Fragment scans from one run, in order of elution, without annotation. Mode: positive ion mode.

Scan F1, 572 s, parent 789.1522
{"msms": [[491.399, 4086], [491.419, 6658], [493.418, 9702], [515.416, 8950], [517.417, 7180], [521.454, 8298], [534.523, 5154], [545.452, 5990], [549.485, 10000], [573.479, 4692], [575.494, 3833], [577.522, 8240], [605.546, 4217], [606.536, 4000]]}

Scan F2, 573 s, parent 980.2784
{"msms": [[102.129, 222], [207.035, 213], [221.086, 485], [281.048, 896], [295.105, 364], [341.017, 602], [355.072, 585], [369.115, 261], [415.025, 450], [429.088, 1335], [503.106, 1030], [603.533, 819], [617.508, 901], [980.271, 10000]]}

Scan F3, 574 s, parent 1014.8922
{"msms": [[88.113, 377], [116.145, 2922], [549.499, 141], [595.474, 147], [603.529, 185], [715.597, 134], [790.681, 127], [853.710, 132], [937.643, 138], [937.783, 231], [954.718, 140], [979.801, 157], [997.826, 143], [1014.896, 10000]]}

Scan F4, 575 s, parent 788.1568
{"msms": [[184.071, 210], [250.260, 1711], [252.265, 1104], [252.271, 1227], [488.489, 10000], [488.516, 1024], [490.494, 6919], [514.494, 1051], [575.492, 1112], [770.722, 858], [770.749, 4290]]}

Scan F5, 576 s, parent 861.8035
{"msms": [[88.113, 1418], [549.486, 5653], [550.490, 10000], [575.501, 768], [576.505, 1599], [577.520, 1367], [578.519, 2834], [588.468, 447], [601.516, 421], [602.521, 1033], [603.535, 434], [604.537, 956], [826.703, 406], [844.706, 2858]]}

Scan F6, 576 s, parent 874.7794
{"msms": [[102.129, 999], [575.505, 1117], [576.505, 196], [577.515, 1030], [578.521, 393], [590.478, 229], [592.502, 199], [601.518, 1243], [603.541, 258], [615.507, 190], [617.509, 398], [618.516, 699], [857.766, 221], [874.773, 10000]]}

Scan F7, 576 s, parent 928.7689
{"msms": [[102.128, 1464], [577.514, 2678], [579.521, 1720], [601.517, 8692], [611.486, 1619], [615.517, 5691], [629.509, 10000], [631.475, 1147], [631.536, 2386], [655.507, 3572], [893.717, 2839], [893.784, 2450], [911.738, 3150], [911.786, 5820]]}

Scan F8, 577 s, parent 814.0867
{"msms": [[88.115, 4418], [250.253, 2803], [467.411, 2298], [516.504, 2416], [516.523, 3623], [521.452, 6474], [524.497, 3246], [526.474, 5690], [540.442, 1647], [553.509, 6667], [554.495, 8342], [569.466, 3382], [577.520, 6383], [796.753, 10000]]}

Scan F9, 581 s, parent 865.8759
{"msms": [[116.144, 2689], [549.487, 1239], [550.489, 2477], [551.502, 2458], [552.507, 4495], [566.490, 1184], [576.501, 668], [577.515, 1020], [578.521, 2363], [591.498, 4041], [592.499, 10000], [594.513, 842], [848.739, 7553], [865.865, 1053]]}

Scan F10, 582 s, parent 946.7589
{"msms": [[601.517, 2649], [603.528, 3692], [604.534, 2014], [605.537, 1952], [619.526, 1169], [629.549, 2465], [631.563, 3148], [645.537, 1201], [646.545, 3613], [647.549, 7152], [649.565, 1614], [911.800, 10000], [929.802, 3668], [946.750, 2215]]}

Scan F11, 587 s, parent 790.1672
{"msms": [[183.178, 453], [252.269, 1063], [490.502, 10000], [492.497, 2969], [492.526, 742], [772.731, 930], [772.757, 6973]]}

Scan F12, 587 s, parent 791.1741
{"msms": [[491.419, 3873], [493.427, 5128], [517.434, 7474], [519.434, 7630], [521.440, 4655], [523.470, 8515], [534.520, 10000], [551.500, 7182], [573.499, 3835], [575.497, 7584], [577.512, 3848], [601.524, 5712], [603.518, 4293], [773.675, 3239]]}

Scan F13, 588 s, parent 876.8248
{"msms": [[74.099, 1129], [88.113, 459], [102.129, 10000], [563.500, 424], [563.531, 400], [575.505, 843], [577.521, 3206], [578.510, 474], [579.531, 536], [603.531, 2597], [618.513, 405], [619.519, 1017], [620.522, 683], [859.707, 511]]}

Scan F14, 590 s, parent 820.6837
{"msms": [[520.445, 4802], [521.452, 8067], [522.460, 10000], [523.464, 9609], [546.460, 5956], [547.466, 7744], [548.476, 5477], [549.479, 6159], [574.491, 4448], [575.496, 6550], [576.507, 3940], [577.510, 4583], [603.526, 5195], [803.701, 3846]]}

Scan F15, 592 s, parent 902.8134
{"msms": [[74.098, 154], [88.112, 162], [102.129, 2438], [575.501, 141], [577.523, 112], [601.513, 244], [603.533, 588], [604.548, 87], [605.557, 76], [606.546, 92], [619.519, 89], [620.523, 107], [885.697, 187], [902.807, 10000]]}

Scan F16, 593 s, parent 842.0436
{"msms": [[88.116, 575], [509.453, 5526], [544.528, 2858], [544.554, 10000], [576.503, 2940], [600.541, 3000], [824.692, 3516]]}

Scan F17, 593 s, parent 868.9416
{"msms": [[311.248, 1136], [521.456, 3277], [523.472, 8526], [547.471, 4823], [549.487, 10000], [569.454, 1737], [571.471, 2774], [573.486, 3166], [575.502, 1950], [595.470, 6263], [597.488, 3323], [601.518, 2669], [623.504, 3323], [851.712, 6451]]}

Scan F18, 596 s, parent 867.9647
{"msms": [[88.114, 5463], [89.118, 1578], [116.144, 10000], [117.149, 1554], [551.496, 1293], [552.508, 1894], [578.529, 2956], [579.513, 1420], [579.531, 2509], [580.530, 3174], [593.507, 1413], [594.514, 3835], [608.554, 4244], [850.752, 2983]]}

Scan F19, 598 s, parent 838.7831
{"msms": [[88.114, 2600], [496.446, 216], [522.463, 443], [524.483, 513], [535.489, 196], [549.492, 440], [550.490, 256], [551.504, 530], [561.487, 287], [573.498, 232], [578.517, 146], [579.536, 1078], [778.687, 237], [838.774, 10000]]}

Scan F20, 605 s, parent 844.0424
{"msms": [[211.203, 508], [252.260, 1111], [313.269, 1856], [544.549, 10000], [547.455, 1637], [547.469, 8387], [548.483, 819], [576.496, 3359], [598.497, 856], [599.501, 1712], [603.541, 1718], [826.738, 1759]]}

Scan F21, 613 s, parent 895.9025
{"msms": [[88.114, 10000], [89.116, 2893], [116.145, 2979], [117.149, 1084], [262.268, 1362], [264.270, 2474], [265.263, 1565], [576.519, 2596], [596.489, 880], [598.484, 1763], [613.522, 1190], [613.608, 893], [878.719, 1424], [895.911, 1198]]}

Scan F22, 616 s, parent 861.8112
{"msms": [[561.486, 3804], [562.490, 6756], [563.503, 5532], [564.506, 10000], [574.492, 1013], [575.500, 3403], [576.506, 6592], [587.502, 3024], [588.506, 6789], [589.518, 1048], [590.525, 2180], [601.519, 2355], [602.522, 5977], [844.743, 2076]]}

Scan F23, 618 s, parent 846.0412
{"msms": [[546.458, 9566], [547.480, 2393], [548.460, 5988], [548.488, 8382], [549.491, 7193], [550.476, 10000], [573.469, 1225], [574.474, 2043], [574.502, 6127], [575.490, 2454], [589.519, 1242], [601.521, 5019], [828.698, 7359]]}

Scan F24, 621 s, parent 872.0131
{"msms": [[550.486, 3918], [572.487, 5330], [573.492, 7621], [574.496, 8201], [575.488, 3435], [575.503, 3817], [576.493, 6112], [576.523, 4774], [597.505, 3888], [598.474, 5644], [598.509, 2919], [600.500, 6823], [854.709, 2326], [854.736, 10000]]}

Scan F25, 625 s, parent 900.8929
{"msms": [[263.237, 338], [265.253, 355], [339.290, 403], [575.502, 289], [577.518, 222], [599.503, 570], [601.516, 10000], [603.532, 6899], [627.533, 398], [865.764, 392], [883.774, 2964]]}

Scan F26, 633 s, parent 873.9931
{"msms": [[551.499, 9798], [574.500, 7754], [575.498, 6161], [576.501, 10000], [577.515, 8942], [599.488, 3509], [600.501, 9553], [601.513, 2721], [602.511, 880], [603.529, 1174], [838.744, 1038], [856.705, 2797], [856.744, 699], [856.761, 2098]]}

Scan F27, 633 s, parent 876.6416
{"msms": [[265.253, 321], [575.502, 455], [577.515, 10000], [603.531, 7896], [605.547, 282], [859.772, 609]]}

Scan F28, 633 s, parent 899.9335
{"msms": [[340.291, 1719], [577.520, 1792], [578.517, 1793], [599.496, 5018], [600.489, 3132], [600.516, 4046], [601.513, 3527], [601.533, 2971], [602.522, 10000], [603.524, 1374], [604.530, 2749], [626.524, 2799], [881.766, 2213], [882.769, 4429]]}

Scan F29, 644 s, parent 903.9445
{"msms": [[265.251, 211], [576.504, 359], [578.521, 308], [601.516, 1705], [602.521, 3248], [603.532, 6377], [604.534, 10000], [605.547, 1537], [606.551, 3040], [629.546, 279], [630.550, 711], [886.790, 1281]]}

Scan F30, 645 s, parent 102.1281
{"msms": [[57.074, 80], [58.068, 1835], [60.048, 1852], [60.085, 817], [72.084, 327], [74.099, 1147], [102.130, 10000]]}

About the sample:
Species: Homo sapiens
Material: white adipose tissue
Treatment: vehicle control (untreated)
Method: positive ion mode
Project: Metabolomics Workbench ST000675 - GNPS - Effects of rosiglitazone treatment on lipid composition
